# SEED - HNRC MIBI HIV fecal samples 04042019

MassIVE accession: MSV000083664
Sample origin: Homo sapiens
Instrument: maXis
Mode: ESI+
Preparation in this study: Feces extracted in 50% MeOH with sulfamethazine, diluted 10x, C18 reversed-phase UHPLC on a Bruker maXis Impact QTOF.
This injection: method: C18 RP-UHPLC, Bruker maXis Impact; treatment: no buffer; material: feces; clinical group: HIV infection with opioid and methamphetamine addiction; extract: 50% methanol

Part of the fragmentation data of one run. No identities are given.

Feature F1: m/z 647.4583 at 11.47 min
{"peakList": [[80.945,4.30],[327.226,100.00],[328.228,20.85],[587.499,13.01],[609.479,74.56],[610.486,37.52],[611.483,8.18]]}

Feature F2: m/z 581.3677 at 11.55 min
{"peakList": [[226.947,3.82],[578.670,3.42],[581.366,100.00]]}

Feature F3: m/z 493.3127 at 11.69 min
{"peakList": [[158.959,4.12],[493.310,100.00]]}

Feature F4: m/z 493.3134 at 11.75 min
{"peakList": [[90.975,4.13],[493.311,100.00]]}

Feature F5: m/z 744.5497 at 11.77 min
{"peakList": [[158.961,2.22],[226.950,2.67],[460.277,14.29],[461.279,4.70],[744.552,100.00]]}

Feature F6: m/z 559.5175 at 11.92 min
{"peakList": [[226.949,6.80],[559.514,100.00]]}
